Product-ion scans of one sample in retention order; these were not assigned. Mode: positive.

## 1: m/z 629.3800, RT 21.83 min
# VS (above 50% of base peak)
411.2112; 544.3497; 556.3114; 588.3361
# S (20-50%)
323.1621; 324.1674; 368.1602; 369.1628; 410.2032; 570.3263; 598.3557
# M (5-20%)
342.1756; 437.2240; 512.3232; 528.3166; 532.2737; 547.3115; 555.3077

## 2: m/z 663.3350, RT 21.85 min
# VS (above 50% of base peak)
663.3350
# S (20-50%)
543.3860
# M (5-20%)
544.3861
# W (below 5%)
142.9386; 239.0868; 505.2217

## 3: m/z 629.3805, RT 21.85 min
# VS (above 50% of base peak)
410.2060; 411.2092; 556.3097; 588.3369
# S (20-50%)
323.1623; 324.1663; 368.1593; 369.1632; 544.3447; 598.3615
# M (5-20%)
341.1720; 460.3074; 463.1910; 484.3295; 528.3141; 532.2766; 570.3249; 574.3212

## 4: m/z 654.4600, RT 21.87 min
# VS (above 50% of base peak)
311.2945
# S (20-50%)
342.1778; 343.1803
# M (5-20%)
236.1493; 313.1785; 314.1824; 315.1859; 324.1670; 341.1749; 355.2256; 356.2294; 357.2334; 376.1967; 384.2254; 432.2618; 433.2639; 488.3226; 489.3271

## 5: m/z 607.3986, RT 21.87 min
# VS (above 50% of base peak)
547.2686
# S (20-50%)
565.3161
# M (5-20%)
195.2450; 213.1679; 219.1733; 219.2089; 233.1532; 272.0842; 300.7722; 319.1299; 333.2345; 337.1425; 375.1921; 401.8231; 431.2545; 437.2649; 452.1150; 460.2239

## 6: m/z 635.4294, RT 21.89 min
# VS (above 50% of base peak)
314.1850
# M (5-20%)
241.1546; 249.1844; 271.1298; 299.1628; 313.1749; 329.1357; 635.4230

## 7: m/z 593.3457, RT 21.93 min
# VS (above 50% of base peak)
301.1070; 561.3205
# S (20-50%)
261.2210
# M (5-20%)
233.1534; 341.1391; 505.3325
# W (below 5%)
435.1797

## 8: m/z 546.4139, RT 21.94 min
# VS (above 50% of base peak)
329.1746; 385.2377
# S (20-50%)
315.2319
# M (5-20%)
259.1673; 273.2220; 441.2963

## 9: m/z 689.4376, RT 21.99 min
# VS (above 50% of base peak)
249.1846; 571.3749; 689.4377
# S (20-50%)
339.1913; 353.2082; 354.2154; 440.2528; 572.3774; 615.3642
# M (5-20%)
250.1879; 271.1679; 295.2023; 325.1403; 339.1551; 441.2574; 529.3245; 555.3092; 616.3701

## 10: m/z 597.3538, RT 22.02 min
# VS (above 50% of base peak)
555.3069; 597.3535
# S (20-50%)
556.3106
# W (below 5%)
329.0501

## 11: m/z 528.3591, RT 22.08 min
# VS (above 50% of base peak)
371.1766; 427.2391
# S (20-50%)
372.1800; 428.2424; 483.3013
# M (5-20%)
315.1141; 484.3047

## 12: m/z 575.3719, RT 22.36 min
# VS (above 50% of base peak)
271.0961; 365.1384; 421.2010
# S (20-50%)
281.0818; 319.1329; 337.1429; 347.1276; 375.1958; 393.2066; 403.1920; 455.3333
# M (5-20%)
177.0893; 215.0314; 263.0692; 293.1509; 309.0728; 431.2534; 487.3186

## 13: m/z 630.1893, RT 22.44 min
# VS (above 50% of base peak)
223.0633; 225.0428; 299.0615
# S (20-50%)
91.0571; 268.9784; 285.0092; 303.0195; 355.0701
# M (5-20%)
114.0725; 167.0538; 227.0200; 281.0477; 286.9862; 359.0259
# W (below 5%)
395.0680; 533.2958; 617.9418

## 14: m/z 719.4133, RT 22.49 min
# VS (above 50% of base peak)
371.1620
# M (5-20%)
179.0321; 307.1153; 599.4426
# W (below 5%)
394.1760

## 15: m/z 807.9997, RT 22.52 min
# VS (above 50% of base peak)
175.9883; 299.9273; 319.9334; 359.9458; 431.9468; 451.9531; 543.9608; 563.9664; 675.9802; 807.9991
# S (20-50%)
234.9643; 245.9369; 254.9702; 328.9676; 339.9398; 411.9399; 471.9586; 523.9548

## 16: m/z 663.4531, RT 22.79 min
# VS (above 50% of base peak)
439.2023; 495.2649
# S (20-50%)
383.1394
# M (5-20%)
327.0774; 551.3256

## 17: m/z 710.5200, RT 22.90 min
# VS (above 50% of base peak)
496.2683; 497.2713
# S (20-50%)
440.2051; 441.2085; 553.3337
# M (5-20%)
227.1989; 384.1388; 439.2043; 495.2653; 552.3303
# W (below 5%)
609.6915

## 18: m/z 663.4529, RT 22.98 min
# VS (above 50% of base peak)
439.2025; 495.2650
# S (20-50%)
383.1398
# M (5-20%)
227.2000; 343.1309; 440.2059; 496.2683; 551.3280
# W (below 5%)
327.0777

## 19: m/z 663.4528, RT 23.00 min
# VS (above 50% of base peak)
439.2025; 495.2650
# S (20-50%)
383.1401
# M (5-20%)
551.3267
# W (below 5%)
327.0770

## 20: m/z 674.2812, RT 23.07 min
# VS (above 50% of base peak)
268.9781; 286.9887; 361.0406
# S (20-50%)
285.0094; 304.9992; 385.0768
# M (5-20%)
91.0537; 288.9677; 303.0207; 345.0093; 379.0509

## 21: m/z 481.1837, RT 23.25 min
# VS (above 50% of base peak)
198.9646; 311.0897; 325.0691; 355.0796
# S (20-50%)
242.9542; 369.0591
# M (5-20%)
224.9438; 481.1864

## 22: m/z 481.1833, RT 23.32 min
# VS (above 50% of base peak)
198.9645; 311.0893; 325.0686; 355.0791
# S (20-50%)
242.9543
# M (5-20%)
224.9434; 369.0583; 481.1831

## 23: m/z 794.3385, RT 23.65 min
# VS (above 50% of base peak)
153.0697; 345.0089; 421.0405; 423.0197; 441.0299
# S (20-50%)
152.0622; 167.0853; 268.9785; 288.9666; 405.0091; 463.0877
# M (5-20%)
286.9872; 346.9895; 363.0180; 364.9973; 369.0460; 439.0506; 459.0424

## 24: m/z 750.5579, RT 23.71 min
# VS (above 50% of base peak)
327.0778; 453.2194
# S (20-50%)
579.3576
# M (5-20%)
71.0849; 85.1004; 705.4961
# W (below 5%)
221.7990; 324.3920; 348.3224; 394.0610; 598.2304

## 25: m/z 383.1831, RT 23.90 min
# VS (above 50% of base peak)
142.9384; 383.1832
# W (below 5%)
65.9569; 70.0999; 88.9679; 119.8378; 164.0522; 192.0256; 297.7533; 327.0781; 336.0810; 337.3614; 339.2756

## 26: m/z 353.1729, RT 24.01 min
# VS (above 50% of base peak)
142.9382
# S (20-50%)
353.1731
# M (5-20%)
75.9631
# W (below 5%)
106.9845; 145.8564; 172.1066; 186.1648; 247.9755

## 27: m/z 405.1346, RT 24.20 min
# VS (above 50% of base peak)
115.9637; 133.9743
# S (20-50%)
145.0150; 155.9953; 231.9414
# M (5-20%)
127.9998; 130.9996; 140.9949; 142.9995; 155.0361; 156.9901; 158.0108; 161.0101; 171.0307; 173.0466; 181.0502; 211.0982; 213.9317

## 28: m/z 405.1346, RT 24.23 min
# VS (above 50% of base peak)
115.9636; 133.9743
# S (20-50%)
145.0154; 155.9951; 213.9306; 231.9409
# M (5-20%)
128.0002; 130.9996; 139.9996; 142.9997; 154.0163; 155.0357; 156.9899; 161.0102; 173.0465; 181.0511; 211.0992; 241.1091

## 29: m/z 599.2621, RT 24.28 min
# VS (above 50% of base peak)
311.1258
# S (20-50%)
142.9382
# M (5-20%)
312.1290

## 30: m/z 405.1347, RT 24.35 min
# VS (above 50% of base peak)
115.9638; 133.9744
# S (20-50%)
145.0156; 231.9417
# M (5-20%)
128.0004; 130.9999; 140.0001; 142.9998; 155.0363; 155.9950; 156.9903; 161.0102; 171.0312; 173.0469; 181.0519; 211.0987; 213.9310; 241.1091

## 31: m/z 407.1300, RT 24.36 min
# VS (above 50% of base peak)
117.9593; 135.9698
# S (20-50%)
147.0111; 157.9906; 215.9263; 233.9374
# M (5-20%)
115.9636; 129.9958; 132.9951; 133.9745; 144.9943; 157.0311; 158.9860; 161.0262; 163.0067; 175.0415; 213.0945; 243.1039

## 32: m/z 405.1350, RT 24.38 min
# VS (above 50% of base peak)
115.9638; 133.9744
# S (20-50%)
145.0156; 155.9951; 213.9313; 231.9417
# M (5-20%)
128.0003; 131.0001; 140.0001; 142.9998; 155.0362; 156.9904; 161.0102; 163.0261; 173.0468; 181.0522; 211.0989; 241.1095

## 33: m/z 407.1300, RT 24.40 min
# VS (above 50% of base peak)
117.9593; 135.9699
# S (20-50%)
147.0108; 157.9906; 215.9264; 233.9372
# M (5-20%)
115.9640; 129.9954; 132.9951; 133.9742; 141.9955; 144.9952; 157.0316; 158.9862; 163.0055; 175.0419; 213.0942; 243.1041

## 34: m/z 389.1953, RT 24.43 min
# VS (above 50% of base peak)
197.9910; 216.0015
# S (20-50%)
50.9140; 65.0854; 68.9832; 80.8995; 89.0273; 120.1246; 136.0448; 139.1478

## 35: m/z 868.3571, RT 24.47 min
# VS (above 50% of base peak)
229.0677
# S (20-50%)
153.0698; 169.0678; 247.0780; 344.9747; 345.0095; 421.0069
# M (5-20%)
152.0619; 167.0515; 177.0738; 227.0883; 245.0998; 342.9962; 346.9549; 401.0179; 402.9973; 419.0273; 495.0557

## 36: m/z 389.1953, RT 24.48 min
# VS (above 50% of base peak)
197.9919; 216.0021
# S (20-50%)
66.9254; 97.0031; 102.0571; 110.1207; 118.0349; 121.1394; 247.9582; 281.0161; 329.1813; 363.2010
# M (5-20%)
57.9390

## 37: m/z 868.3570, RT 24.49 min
# VS (above 50% of base peak)
229.0674
# S (20-50%)
153.0699; 169.0674; 247.0781; 344.9795; 345.0039; 421.0070
# M (5-20%)
152.0621; 167.0511; 177.0727; 227.0881; 245.0986; 330.9596; 346.9546; 402.9979; 419.0287; 437.0372; 495.0596

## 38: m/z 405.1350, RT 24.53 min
# VS (above 50% of base peak)
115.9639; 133.9745
# S (20-50%)
145.0156; 155.9954; 213.9313; 231.9418
# M (5-20%)
128.0002; 131.0000; 140.0006; 143.0000; 155.0365; 156.9903; 159.0312; 161.0105; 173.0470; 181.0519; 211.0990; 241.1096

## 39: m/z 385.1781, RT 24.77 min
# VS (above 50% of base peak)
385.1765
# M (5-20%)
142.9387
# W (below 5%)
54.9571; 57.9028; 74.0997; 96.9038; 142.8440; 159.0698; 281.8819; 305.2061; 333.9792; 353.6617

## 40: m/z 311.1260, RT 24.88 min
# VS (above 50% of base peak)
142.9381
# S (20-50%)
311.1301
# W (below 5%)
209.1158

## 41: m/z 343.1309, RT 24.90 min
# VS (above 50% of base peak)
343.1306
# S (20-50%)
327.1848
# M (5-20%)
70.9822; 99.8776; 135.0968; 135.1064; 141.9708; 148.9346; 182.0944; 193.0518; 254.1819; 268.9763; 304.0331; 313.1693; 328.1924; 333.3116

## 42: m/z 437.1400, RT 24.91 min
# VS (above 50% of base peak)
219.0673; 232.0753; 233.0829; 246.0908; 432.1338
# S (20-50%)
191.0362; 205.0517; 207.0309; 218.0600; 231.0684; 273.1157; 274.1223; 334.1669; 414.1236
# M (5-20%)
193.0154; 217.0523; 311.0242; 409.1177

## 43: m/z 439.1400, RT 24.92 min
# VS (above 50% of base peak)
221.0629; 234.0705; 235.0785; 248.0862; 434.1301
# S (20-50%)
193.0312; 207.0467; 209.0264; 220.0553; 233.0615; 276.1170; 313.0200; 336.1625; 411.1154; 416.1190
# M (5-20%)
195.0108; 232.0749; 275.1085

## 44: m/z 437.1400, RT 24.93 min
# VS (above 50% of base peak)
219.0676; 232.0755; 233.0833; 432.1343
# S (20-50%)
191.0361; 207.0314; 218.0603; 231.0684; 246.0911; 274.1227; 311.0249; 334.1671; 409.1180; 414.1242
# M (5-20%)
193.0155; 205.0520; 217.0527; 273.1158

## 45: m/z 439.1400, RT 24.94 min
# VS (above 50% of base peak)
221.0629; 234.0703; 235.0786; 434.1302
# S (20-50%)
193.0316; 209.0270; 220.0553; 233.0631; 248.0857; 276.1174; 313.0198; 336.1633; 411.1155
# M (5-20%)
195.0110; 232.0754; 275.1107; 359.1868; 416.1196

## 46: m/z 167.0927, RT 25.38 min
# VS (above 50% of base peak)
125.0820; 167.0922
# S (20-50%)
122.0710; 139.0978
# M (5-20%)
79.0540; 81.0444; 121.0645; 121.1010; 149.0229; 149.0958; 150.0656
# W (below 5%)
140.0816; 149.0595

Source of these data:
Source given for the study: environmental samples
Acquired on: Q Exactive
Preparation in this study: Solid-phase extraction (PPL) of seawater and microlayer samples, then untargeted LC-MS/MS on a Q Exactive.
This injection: setting: seaspray mesocosm; material: dissolved organic matter; extract: solid-phase extraction (PPL)
Title: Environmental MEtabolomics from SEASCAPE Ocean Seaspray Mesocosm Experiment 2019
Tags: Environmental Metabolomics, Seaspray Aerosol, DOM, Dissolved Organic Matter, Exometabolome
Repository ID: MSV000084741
